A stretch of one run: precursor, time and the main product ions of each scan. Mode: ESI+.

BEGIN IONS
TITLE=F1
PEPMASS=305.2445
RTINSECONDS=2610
305.2466 999
208.1761 241
212.2357 238
212.0480 179
265.0062 164
141.0018 155
261.1479 155
292.9728 152
160.9726 142
81.9335 139
126.0750 136
137.1365 136
213.2516 124
257.9213 124
273.2610 121
114.0212 117
283.8967 111
293.8177 111
303.1397 105
303.2229 105
282.0165 102
91.0647 99
236.7406 99
271.1019 99
286.1734 96
121.0106 93
292.1801 93
302.2228 90
END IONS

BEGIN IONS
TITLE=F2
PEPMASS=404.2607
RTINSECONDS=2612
404.2599 999
126.0379 735
402.2888 274
98.0061 208
387.1843 179
284.2690 176
98.0947 172
184.0826 162
99.0287 148
230.7958 148
94.8674 144
104.0346 141
399.9802 134
401.2899 134
261.1802 127
297.1821 116
363.2394 113
378.0110 102
347.1631 98
109.0953 91
127.0350 81
332.2333 81
189.0923 74
125.9032 56
376.1301 53
282.3374 49
276.3406 42
END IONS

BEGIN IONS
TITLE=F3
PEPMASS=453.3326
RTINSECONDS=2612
453.3391 999
451.3196 913
123.1224 842
172.1212 728
416.3863 685
187.0379 671
309.2198 671
187.0656 657
316.1659 642
437.3544 642
111.9873 628
395.1871 599
269.1081 571
450.3638 571
450.2087 500
450.3311 500
451.2838 485
451.4080 485
385.2300 471
427.1245 457
176.0760 442
415.2912 442
451.2010 428
91.9571 400
362.1561 371
447.0450 314
197.1432 171
450.3015 100
END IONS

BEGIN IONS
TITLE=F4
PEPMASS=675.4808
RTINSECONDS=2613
675.4813 999
391.2085 496
673.5034 479
327.2297 404
673.4417 272
611.4752 265
672.6110 258
673.9724 214
371.1592 211
660.2386 204
672.4456 197
673.4492 190
525.3470 187
618.4972 184
267.1151 180
481.4119 180
399.2090 177
390.3295 173
602.4136 173
375.2205 170
461.3164 166
390.1977 163
589.4259 163
421.1606 160
476.2372 160
517.3777 156
538.7936 153
639.4968 153
END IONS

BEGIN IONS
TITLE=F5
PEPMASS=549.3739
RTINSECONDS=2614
549.3739 999
137.0602 511
417.3733 353
479.3116 224
245.1285 206
540.1517 206
546.3855 202
547.4468 187
283.2840 180
481.3655 176
547.3070 173
423.2367 169
418.3783 165
371.2435 154
161.1090 151
437.2505 147
483.3777 147
189.1197 143
453.2863 143
124.0754 140
195.0044 140
546.3375 136
209.0504 132
545.3599 132
546.4846 132
547.3794 132
450.5423 129
314.2767 125
END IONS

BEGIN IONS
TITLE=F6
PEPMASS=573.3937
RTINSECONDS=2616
573.3961 999
233.0802 470
439.1480 347
371.1750 331
571.4065 331
220.1439 289
219.1859 283
319.2292 278
366.2521 267
181.1960 256
273.1761 256
375.2478 251
515.3146 251
304.1176 246
308.1090 246
393.0026 246
234.1013 240
307.1288 240
217.0738 235
570.3837 235
428.2397 230
507.1468 230
278.1492 224
288.1557 224
215.1441 219
313.2695 219
432.2166 219
139.0322 214
END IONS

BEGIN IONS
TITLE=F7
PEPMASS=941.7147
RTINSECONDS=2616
327.2244 999
637.4778 462
941.7157 430
638.4929 359
641.4706 221
637.5624 205
660.4670 201
503.2964 197
471.3154 182
876.5073 182
353.2267 178
327.3577 174
521.4344 174
623.5052 170
668.1588 170
355.1919 166
878.4633 166
887.6183 166
329.1775 162
597.5035 162
806.5712 158
939.6313 158
738.0314 154
328.2324 150
793.5182 150
360.2552 146
555.4019 146
403.3330 142
END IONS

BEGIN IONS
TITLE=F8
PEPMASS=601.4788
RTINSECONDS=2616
601.4781 999
598.4507 811
599.3888 622
343.2429 603
532.3746 585
348.1835 565
599.4477 547
531.3607 537
148.0650 509
76.0984 500
188.0365 500
329.2497 490
102.0702 481
217.1412 481
598.3764 471
180.9819 443
189.1199 434
153.0532 424
215.9851 424
146.1112 415
177.1653 405
228.9987 405
281.1059 405
597.4313 405
545.8855 396
320.2143 387
338.2242 387
198.9992 377
END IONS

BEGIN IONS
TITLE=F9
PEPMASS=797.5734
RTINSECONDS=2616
184.0717 999
614.5167 808
615.5126 737
794.5276 645
797.5746 567
793.5648 503
327.2245 496
534.3851 446
709.4758 404
794.4689 390
593.2571 369
659.2891 369
264.2657 361
793.4928 361
220.0377 354
106.0692 347
185.0796 347
495.3455 326
175.1458 312
198.9809 305
489.3083 305
596.5121 305
229.0981 290
616.5178 290
328.2363 283
795.5786 276
417.2883 269
455.0416 262
END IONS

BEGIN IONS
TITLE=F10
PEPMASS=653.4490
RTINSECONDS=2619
653.4531 999
651.4416 403
651.4787 229
650.4962 216
375.2863 184
483.3869 164
585.4641 161
651.9352 158
650.4569 155
395.2928 151
321.2295 145
633.5861 145
463.3011 142
377.2269 139
449.2391 139
205.1628 132
385.9803 129
372.1702 126
149.1342 122
230.0895 122
348.1872 122
395.4193 119
361.2411 116
371.1588 116
380.1374 113
650.4763 113
525.4068 110
327.2172 106
END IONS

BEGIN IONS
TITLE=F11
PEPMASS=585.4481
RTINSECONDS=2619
585.4509 999
166.0593 419
175.0721 335
517.1874 335
583.3531 321
521.2709 307
305.2494 293
566.4242 286
298.3082 280
439.3579 280
583.4142 272
167.0604 265
303.1576 265
283.1738 259
306.2799 259
252.1000 238
253.0863 238
324.2864 238
517.3096 238
583.4684 238
327.2281 230
511.3735 230
419.1715 224
545.3744 210
452.3472 196
235.1280 189
269.0204 182
277.2013 182
END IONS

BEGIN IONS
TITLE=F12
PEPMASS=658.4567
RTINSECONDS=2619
658.4608 999
655.4471 230
656.4524 162
218.1169 145
304.0933 142
337.2701 122
185.1178 117
240.2395 115
407.2450 115
534.5505 115
161.1293 112
295.1937 112
379.2383 112
403.2132 110
629.6472 110
513.2418 107
640.4332 105
311.2556 102
505.3465 102
655.3575 102
543.3882 100
363.2513 92
377.2617 92
434.0337 92
549.3856 90
562.2050 87
616.4565 87
655.4673 87
END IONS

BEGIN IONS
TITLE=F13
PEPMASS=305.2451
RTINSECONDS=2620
305.2461 999
212.2422 209
46.0550 116
219.1740 92
292.0139 90
166.8471 85
285.0276 85
170.0842 68
170.1309 32
END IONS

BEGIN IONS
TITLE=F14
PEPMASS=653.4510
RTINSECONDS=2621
653.4532 999
651.4368 566
327.2269 427
371.1545 404
651.5085 393
318.2206 271
372.1602 271
377.3195 254
375.1937 243
650.8994 237
651.4689 237
516.7034 231
254.1377 219
377.2808 219
375.2399 214
500.2532 214
651.3715 214
374.1953 208
371.2054 202
504.0684 202
585.4547 196
454.3374 191
279.2281 185
373.1938 185
473.3641 185
147.1419 179
650.4406 179
650.5256 179
END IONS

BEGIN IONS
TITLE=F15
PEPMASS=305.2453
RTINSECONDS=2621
305.2466 999
303.7012 145
257.1618 115
284.1316 98
192.9683 93
246.0074 88
273.0870 86
91.0591 81
303.0464 54
289.1658 51
302.7211 32
END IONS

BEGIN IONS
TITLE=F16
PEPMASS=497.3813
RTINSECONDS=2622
495.3441 999
217.1468 901
497.3797 858
373.2504 532
459.2979 521
228.1355 510
217.0911 478
230.1587 478
433.3291 456
494.1946 456
299.2911 445
419.1507 434
471.7943 423
243.1613 413
403.9439 402
414.3109 402
474.1430 402
186.1012 391
300.2244 380
440.3127 380
261.0581 369
366.7124 358
486.3294 336
426.1385 326
255.2294 315
218.1533 304
372.2520 271
477.4054 271
END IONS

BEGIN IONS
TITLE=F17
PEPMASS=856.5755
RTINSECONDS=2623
856.5806 999
146.9856 677
673.5204 476
854.5391 394
780.5501 341
797.5136 336
595.5549 317
267.1281 303
674.5334 298
787.4780 283
267.1639 255
487.2773 211
854.4638 207
243.2047 197
147.9778 192
673.2524 192
786.4930 192
652.5493 187
798.5236 187
450.3903 178
794.4780 178
840.6724 178
734.0754 173
327.2170 168
597.4640 163
657.4920 163
674.4695 163
800.4438 159
END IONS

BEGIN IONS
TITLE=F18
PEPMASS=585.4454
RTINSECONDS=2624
583.3497 999
540.3463 935
300.1998 822
339.3002 822
501.9049 822
306.2833 758
449.1926 758
583.4297 741
583.2904 725
582.3469 693
583.4749 693
216.1370 661
378.2008 661
451.3535 661
518.3458 661
214.0426 629
235.0882 596
257.1078 596
574.4425 596
307.1949 580
305.1728 564
265.2591 548
239.1862 532
299.1915 532
298.9267 516
307.2750 516
387.2277 500
476.3329 467
END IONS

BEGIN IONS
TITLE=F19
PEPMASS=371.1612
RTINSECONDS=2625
371.1600 999
369.2995 442
314.2452 423
329.2531 365
109.0767 346
369.4333 336
243.0343 327
285.0142 327
327.2208 259
368.4210 211
333.0898 144
250.8761 67
END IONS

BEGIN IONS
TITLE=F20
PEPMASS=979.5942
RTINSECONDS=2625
979.5912 999
976.6503 246
427.2070 210
475.4305 189
450.3737 185
977.6822 185
362.9260 177
677.4497 169
233.1770 165
819.5736 165
327.2217 141
793.2490 141
935.5037 133
598.4954 129
675.3702 129
355.1880 125
481.3206 125
700.3400 125
426.0486 121
633.4958 117
684.3679 117
699.3682 117
459.1874 113
700.5611 113
806.5750 113
923.8661 113
616.4958 109
722.4608 109
END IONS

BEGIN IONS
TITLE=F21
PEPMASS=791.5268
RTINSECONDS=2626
791.5326 999
184.0705 948
725.4676 880
789.5436 821
788.0403 567
237.1604 542
508.2208 466
731.4839 440
732.4493 415
215.1790 406
534.2192 398
176.0682 390
579.5066 390
369.3416 381
780.5950 381
788.4554 381
162.9623 372
535.2877 372
146.9875 364
660.4996 364
787.5356 364
216.9243 356
293.2286 356
606.4137 356
596.5458 347
612.4973 347
788.5273 347
486.3780 339
END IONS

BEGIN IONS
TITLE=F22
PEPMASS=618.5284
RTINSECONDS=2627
615.4391 999
615.4504 984
616.4448 488
309.1781 398
262.2615 375
238.1600 368
493.2581 368
320.2284 361
553.3925 346
188.0352 338
313.2059 315
471.1036 315
583.4201 315
206.0554 308
340.3415 308
435.3232 308
495.3674 308
290.1747 300
309.2340 300
417.3775 300
616.6242 293
419.1347 285
614.4144 285
616.3770 285
481.2507 278
293.2081 270
575.3724 270
616.5867 270
END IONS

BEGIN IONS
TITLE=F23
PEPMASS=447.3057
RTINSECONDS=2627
447.3057 999
445.3260 240
193.1619 184
389.3637 169
444.2532 161
403.1891 150
445.2347 150
129.0765 146
162.1331 135
230.1498 135
345.1541 135
346.3080 135
161.1217 131
327.7355 124
312.0771 120
431.2659 116
380.1838 109
407.3331 105
429.0672 105
236.1354 68
445.6881 68
355.9193 56
427.3633 41
END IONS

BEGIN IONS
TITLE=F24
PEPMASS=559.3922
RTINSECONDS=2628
559.4001 999
557.4330 647
557.3808 456
254.1599 413
227.1843 333
557.3367 278
318.0823 265
490.3250 247
223.1315 240
278.2619 240
371.1441 240
495.3364 240
557.7994 228
274.3277 222
516.9521 222
517.2642 210
547.6525 210
421.3038 204
527.3643 204
221.1128 197
556.3300 191
149.0710 185
424.6949 185
473.3376 185
231.2706 173
279.1384 166
533.1671 166
556.3676 166
END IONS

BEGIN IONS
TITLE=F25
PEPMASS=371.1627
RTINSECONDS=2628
371.1637 999
369.3034 678
233.9369 551
199.1283 459
297.1035 425
313.1356 402
76.9667 390
157.1201 390
285.0410 390
369.1570 379
369.3911 368
368.3217 356
368.4057 344
175.1457 333
366.3281 287
366.7050 115
END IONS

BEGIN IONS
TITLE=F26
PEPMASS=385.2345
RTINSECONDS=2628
385.2359 999
217.1499 400
383.2965 392
329.9211 368
367.1813 344
383.4172 344
163.0741 320
287.1369 312
368.2148 304
303.1090 288
381.2821 288
382.4089 288
383.2496 288
149.1317 280
273.2581 256
342.1823 216
382.3045 216
383.3727 200
371.2169 104
287.2919 64
END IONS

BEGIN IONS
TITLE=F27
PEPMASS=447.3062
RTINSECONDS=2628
447.3069 999
152.1195 234
216.1365 222
417.2474 202
445.3181 190
345.9897 186
147.0912 182
202.1286 178
166.1054 151
400.2072 143
428.3506 139
445.3304 131
165.0970 127
407.2809 115
309.1815 107
409.3546 107
444.3328 107
431.2699 103
213.9815 91
427.3385 83
442.7704 40
220.8822 36
END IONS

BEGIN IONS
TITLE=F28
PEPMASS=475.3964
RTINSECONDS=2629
137.0077 999
155.0284 726
127.1337 713
171.0219 701
135.1040 688
154.0093 688
168.1212 688
458.3822 662
258.1836 636
409.3386 623
121.0115 597
174.0918 597
138.0069 571
203.1110 571
458.2970 571
457.3748 558
116.0565 545
473.0987 545
434.2780 519
473.4043 519
472.3260 506
448.1688 467
457.3353 467
375.2052 441
442.4858 441
223.1106 415
298.1500 415
407.3009 415
END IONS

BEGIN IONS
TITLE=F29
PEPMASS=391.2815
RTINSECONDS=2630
391.2810 999
108.0447 183
389.2890 168
113.1290 125
359.1723 122
325.2485 119
389.2301 116
187.1528 113
331.2602 113
291.2191 107
241.9781 104
173.1300 95
353.9632 95
347.1967 92
111.0464 89
327.2352 89
389.3343 89
389.1851 76
END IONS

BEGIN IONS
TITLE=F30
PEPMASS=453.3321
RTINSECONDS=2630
451.3622 999
439.2951 908
413.2537 799
451.3476 727
142.9429 708
412.3136 672
121.0763 654
414.2990 654
172.0869 636
226.2110 636
218.1651 600
413.3279 600
231.1042 581
451.2147 581
451.2730 581
451.3059 545
369.1656 527
451.3347 527
450.3440 454
232.2485 418
451.3151 418
437.1966 363
450.3989 327
378.1272 291
254.2423 200
388.4693 127
END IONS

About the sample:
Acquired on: maXis
Dose: 10 mg per 100 uL
Run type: medium control
Material: plant feed
Data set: Autism MIA mouse model 20140808
